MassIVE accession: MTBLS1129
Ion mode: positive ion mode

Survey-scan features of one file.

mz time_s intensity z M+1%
229.152 140 5.2e3 - -
622.075 140 5.1e3 2 91
91.054 140 4.8e3 - -
498.065 140 4.7e3 - -
720.394 140 4.3e3 - -
796.297 140 4.2e3 - -
414.903 141 8.8e3 - -
416.245 141 7.1e3 2 48
538.770 141 4.9e3 2 45
566.889 142 2.8e4 - -
708.110 142 2.5e4 2 139
567.094 142 2.4e4 - -
529.276 142 1.6e4 - -
574.476 142 1.3e4 - -
574.682 142 1.1e4 - -
325.522 142 9.6e3 3 53
717.845 142 9.3e3 2 63
574.279 142 8.6e3 1 19
705.024 142 7.5e3 3 111
414.910 142 7.1e3 3 86
717.597 142 6.2e3 2 120
574.887 142 5.5e3 - -
567.493 142 5.2e3 - -
236.999 142 5.2e3 - -
590.318 142 4.7e3 - -
682.102 142 4.4e3 - -
538.512 142 4.4e3 2 75
944.131 142 3.9e3 - -
566.896 142 2.5e4 - -
567.288 142 1.3e4 - -
529.021 142 1.2e4 2 76
538.760 142 5.5e3 2 40
386.631 142 7.2e3 - -
536.266 142 5.1e3 3 79
734.294 142 4.7e3 - -
441.329 143 1.4e4 - -
221.169 143 1.2e4 - -
577.263 143 8.2e3 - -
236.070 143 5.6e3 - -
494.019 143 7.3e3 - -
493.771 143 7.0e3 2 59
114.091 143 6.7e3 - -
281.113 143 1.4e4 - -
332.181 143 4.3e3 - -
534.288 143 6.1e3 3 96
561.291 144 1.4e4 2 64
561.536 144 1.3e4 - -
448.251 144 8.4e3 2 45
748.043 144 4.8e3 3 111
571.023 144 4.6e3 - -
562.039 144 4.0e3 - -
570.775 144 4.0e3 2 94
619.062 144 1.4e4 - -
593.552 144 1.2e4 2 36
593.303 144 1.1e4 2 78
304.494 144 7.1e3 - -
456.235 144 6.9e3 1 27
628.047 144 5.0e3 2 70
472.757 144 4.4e3 2 83
473.007 144 4.3e3 - -
618.815 144 2.3e4 - -
618.561 144 1.9e4 2 77
619.316 144 8.2e3 - -
177.953 144 7.2e3 - -
459.246 144 6.6e3 2 47
628.300 144 6.2e3 - -
433.564 144 5.5e3 3 68
624.324 144 4.5e3 - -
824.411 144 4.3e3 3 119
502.842 144 3.9e3 - -
412.558 145 4.4e3 2 34
624.650 145 3.9e3 3 61
257.979 145 6.1e3 - -
269.160 145 5.6e3 - -
368.228 145 5.4e3 - -
390.188 145 4.6e3 - -
362.194 145 4.7e3 - -
572.290 146 5.8e3 - -
418.247 146 3.7e3 - -
429.470 146 4.2e3 2 50
429.722 146 4.1e3 - -
362.639 146 2.3e4 2 44
283.175 146 2.3e4 - -
321.129 146 5.1e3 - -
533.665 146 5.0e3 - -
667.079 146 5.0e3 2 41
663.688 147 2.4e4 3 104
592.307 147 1.1e4 3 84
498.773 147 9.9e3 - -
381.609 147 8.7e3 2 39
513.266 147 7.4e3 - -
508.006 147 6.3e3 - -
676.334 147 6.1e3 3 77
199.188 147 5.1e3 - -
218.974 147 5.0e3 - -
533.869 147 4.9e3 - -
373.623 147 4.2e3 - -
529.785 147 4.9e3 2 73
341.632 147 3.8e3 - -
61.008 147 3.8e3 - -
